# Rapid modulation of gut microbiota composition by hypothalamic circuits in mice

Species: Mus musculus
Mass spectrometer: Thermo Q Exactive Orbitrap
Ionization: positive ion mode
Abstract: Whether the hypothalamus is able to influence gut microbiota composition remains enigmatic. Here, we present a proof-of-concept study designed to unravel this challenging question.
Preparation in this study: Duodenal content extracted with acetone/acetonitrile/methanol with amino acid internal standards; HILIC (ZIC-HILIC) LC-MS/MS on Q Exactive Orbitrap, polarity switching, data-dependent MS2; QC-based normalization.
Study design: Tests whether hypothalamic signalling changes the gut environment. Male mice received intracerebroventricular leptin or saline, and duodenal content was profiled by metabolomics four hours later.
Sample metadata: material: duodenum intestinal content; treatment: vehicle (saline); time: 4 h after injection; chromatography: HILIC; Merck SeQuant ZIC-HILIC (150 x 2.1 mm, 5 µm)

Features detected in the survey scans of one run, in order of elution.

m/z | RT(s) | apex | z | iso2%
106.0526 | 687 | 1.1e5 | - | -
215.1389 | 687 | 1.0e5 | - | -
81.0253 | 687 | 6.4e4 | - | -
102.0550 | 690 | 1.4e6 | - | -
114.0620 | 690 | 6.9e5 | - | -
173.0920 | 690 | 6.5e5 | - | -
84.0444 | 690 | 4.3e5 | - | -
136.0757 | 690 | 1.5e5 | - | -
138.1156 | 690 | 1.3e5 | - | -
140.0682 | 690 | 1.2e5 | - | -
114.0575 | 690 | 9.3e4 | - | -
152.1071 | 690 | 4.8e4 | - | -
122.0713 | 693 | 1.5e6 | - | -
144.0477 | 693 | 5.2e5 | - | -
156.9637 | 693 | 2.1e5 | - | -
140.0818 | 693 | 1.9e5 | - | -
176.0406 | 693 | 1.8e5 | - | -
770.8506 | 696 | 1.3e6 | 1 | -
106.0394 | 696 | 1.2e6 | - | -
510.0116 | 696 | 1.2e6 | - | -
104.9924 | 696 | 1.1e6 | - | -
134.0188 | 696 | 9.7e5 | - | -
577.9990 | 696 | 9.4e5 | - | -
65.0130 | 696 | 8.0e5 | - | -
105.0453 | 696 | 6.8e5 | - | -
90.9799 | 696 | 5.0e5 | - | -
204.0355 | 696 | 3.0e5 | - | -
90.9729 | 696 | 2.6e5 | - | -
105.0366 | 696 | 2.3e5 | - | -
269.1130 | 696 | 2.0e5 | - | -
648.8911 | 696 | 2.0e5 | - | -
90.9720 | 696 | 1.9e5 | - | -
70.5407 | 696 | 5.5e4 | - | -
105.0387 | 699 | 8.2e5 | - | -
129.0659 | 699 | 4.4e5 | - | -
226.9424 | 699 | 4.3e5 | - | -
364.9304 | 699 | 3.7e5 | - | -
392.0338 | 699 | 3.6e5 | - | -
635.8795 | 699 | 3.5e5 | - | -
105.0139 | 699 | 3.4e5 | - | -
146.0188 | 699 | 3.2e5 | - | -
90.9537 | 699 | 2.5e5 | - | -
500.9050 | 699 | 2.3e5 | - | -
272.0228 | 699 | 2.0e5 | - | -
135.0027 | 699 | 1.9e5 | - | -
105.0496 | 699 | 1.7e5 | - | -
158.9110 | 699 | 1.7e5 | - | -
217.1046 | 699 | 1.5e5 | - | -
105.0354 | 699 | 1.3e5 | - | -
226.8602 | 699 | 1.3e5 | - | -
95.0623 | 699 | 9.2e4 | - | -
187.0590 | 699 | 8.9e4 | - | -
445.9324 | 699 | 8.5e4 | - | -
513.9197 | 699 | 6.7e4 | - | -
90.7302 | 699 | 6.4e4 | - | -
131.9629 | 699 | 6.0e4 | - | -
370.0520 | 703 | 3.4e5 | - | -
191.1026 | 703 | 2.5e5 | - | -
105.0704 | 703 | 2.5e5 | - | -
736.8568 | 703 | 1.9e5 | - | -
294.9216 | 703 | 1.9e5 | - | -
216.9226 | 703 | 1.6e5 | - | -
80.9479 | 703 | 1.5e5 | - | -
568.8928 | 703 | 1.4e5 | - | -
242.9254 | 703 | 1.1e5 | - | -
106.9505 | 703 | 8.9e4 | - | -
311.9287 | 703 | 5.6e4 | - | -
230.0956 | 706 | 1.1e6 | - | -
252.0776 | 706 | 4.9e5 | - | -
278.2587 | 706 | 1.4e5 | - | -
175.9542 | 706 | 9.0e4 | - | -
243.9415 | 706 | 8.4e4 | - | -
194.1389 | 706 | 6.4e4 | - | -
327.0149 | 709 | 9.3e5 | - | -
347.0251 | 709 | 1.7e5 | - | -
174.9381 | 709 | 9.0e4 | - | -
435.2715 | 712 | 1.6e5 | - | -
114.0976 | 712 | 1.2e5 | - | -
357.3553 | 712 | 9.5e4 | - | -
148.9934 | 712 | 6.4e4 | - | -
101.0597 | 712 | 6.3e4 | - | -
77.0427 | 715 | 1.2e6 | - | -
114.0622 | 715 | 7.1e5 | - | -
348.0700 | 715 | 5.4e5 | 1 | -
83.0577 | 715 | 4.8e5 | - | -
114.0333 | 715 | 2.6e5 | - | -
146.1652 | 715 | 2.4e5 | - | -
78.0436 | 715 | 2.1e5 | - | -
77.0364 | 715 | 2.0e5 | - | -
76.0215 | 715 | 1.8e5 | - | -
114.0752 | 715 | 1.5e5 | - | -
158.1176 | 715 | 1.1e5 | - | -
92.0369 | 715 | 7.4e4 | - | -
76.0566 | 715 | 7.0e4 | - | -
209.9460 | 715 | 6.2e4 | - | -
132.0613 | 715 | 4.6e4 | - | -
196.0968 | 715 | 4.4e4 | - | -
122.0844 | 719 | 1.6e6 | - | -
141.1134 | 719 | 1.1e6 | - | -
191.1026 | 719 | 1.1e6 | - | -
148.0604 | 719 | 8.2e5 | - | -
374.2031 | 719 | 8.0e5 | - | -
114.0623 | 719 | 7.6e5 | - | -
170.0923 | 719 | 4.5e5 | - | -
166.0533 | 719 | 3.9e5 | - | -
76.0412 | 719 | 3.3e5 | - | -
175.1074 | 719 | 2.1e5 | - | -
173.0785 | 719 | 1.8e5 | - | -
83.0810 | 719 | 1.7e5 | - | -
204.1343 | 719 | 1.6e5 | - | -
81.9879 | 719 | 1.5e5 | - | -
76.0575 | 719 | 1.5e5 | - | -
76.0423 | 719 | 1.1e5 | - | -
136.0967 | 719 | 1.1e5 | - | -
92.0706 | 719 | 1.0e5 | - | -
310.1129 | 719 | 7.1e4 | - | -
105.1104 | 719 | 7.1e4 | - | -
96.0574 | 719 | 6.8e4 | - | -
154.0974 | 719 | 5.2e4 | - | -
115.0502 | 719 | 4.7e4 | - | -
136.0429 | 719 | 4.7e4 | - | -
92.1102 | 719 | 3.8e4 | - | -
79.9898 | 722 | 1.4e6 | - | -
177.0246 | 722 | 1.3e6 | - | -
150.0137 | 722 | 9.1e5 | - | -
116.0341 | 722 | 2.9e5 | - | -
152.0221 | 722 | 2.3e5 | - | -
87.0553 | 722 | 2.1e5 | - | -
360.1875 | 722 | 2.1e5 | - | -
219.0975 | 722 | 1.3e5 | - | -
333.1765 | 722 | 1.1e5 | - | -
135.0916 | 722 | 8.3e4 | - | -
185.0921 | 722 | 5.3e4 | - | -
166.1226 | 722 | 4.8e4 | - | -
139.0552 | 725 | 5.7e5 | - | -
88.0393 | 725 | 5.7e5 | - | -
367.1431 | 725 | 3.9e5 | - | -
203.1026 | 725 | 3.3e5 | - | -
888.5229 | 725 | 3.1e5 | - | -
60.0447 | 725 | 3.0e5 | - | -
173.0209 | 725 | 2.0e5 | - | -
164.0918 | 725 | 1.8e5 | - | -
347.1923 | 725 | 1.8e5 | - | -
467.2974 | 725 | 1.2e5 | - | -
216.9847 | 725 | 1.1e5 | - | -
190.1186 | 725 | 9.0e4 | - | -
598.3187 | 725 | 7.7e4 | - | -
74.0236 | 725 | 6.7e4 | - | -
133.0738 | 725 | 6.5e4 | - | -
103.0543 | 725 | 5.9e4 | - | -
798.4480 | 725 | 5.0e4 | - | -
242.1496 | 725 | 4.7e4 | - | -
396.3103 | 725 | 4.1e4 | - | -
158.0925 | 725 | 3.5e4 | - | -
114.0629 | 728 | 7.4e5 | - | -
178.0086 | 728 | 4.1e5 | - | -
248.1239 | 728 | 1.6e5 | - | -
327.1659 | 728 | 1.3e5 | - | -
434.2240 | 728 | 1.0e5 | - | -
126.0219 | 728 | 1.0e5 | - | -
179.1036 | 728 | 9.6e4 | - | -
166.0803 | 728 | 8.6e4 | - | -
245.9959 | 728 | 8.2e4 | - | -
209.0921 | 728 | 7.7e4 | - | -
124.0868 | 728 | 6.1e4 | - | -
123.0995 | 728 | 5.8e4 | - | -
181.1336 | 728 | 5.6e4 | - | -
238.0992 | 728 | 4.7e4 | - | -
221.1132 | 731 | 5.6e5 | - | -
349.1719 | 731 | 2.2e5 | - | -
304.1498 | 731 | 8.0e4 | - | -
496.3390 | 731 | 5.7e4 | - | -
194.1026 | 731 | 5.5e4 | - | -
146.0601 | 731 | 5.2e4 | - | -
141.9583 | 731 | 3.7e4 | - | -
244.0943 | 735 | 4.1e5 | - | -
329.2181 | 735 | 1.5e5 | - | -
420.2084 | 735 | 5.8e4 | - | -
218.1135 | 738 | 3.8e5 | - | -
543.3864 | 738 | 1.5e5 | - | -
100.0757 | 741 | 1.4e6 | - | -
319.1609 | 741 | 1.2e6 | - | -
204.0979 | 741 | 8.1e5 | - | -
341.1428 | 741 | 4.4e5 | - | -
407.2651 | 741 | 3.2e5 | 1 | -
249.1076 | 741 | 1.7e5 | - | -
532.3241 | 741 | 1.4e5 | 1 | -
142.1227 | 741 | 1.2e5 | - | -
388.2537 | 741 | 6.3e4 | - | -
756.3499 | 741 | 4.8e4 | - | -
74.0965 | 744 | 1.4e6 | - | -
72.0809 | 744 | 8.4e5 | - | -
205.0818 | 744 | 1.6e5 | - | -
107.9670 | 744 | 1.5e5 | - | -
437.1334 | 744 | 1.5e5 | - | -
425.2505 | 744 | 1.4e5 | - | -
472.3493 | 744 | 1.2e5 | - | -
137.0652 | 744 | 7.3e4 | - | -
782.5682 | 744 | 7.1e4 | - | -
118.0906 | 744 | 6.2e4 | - | -
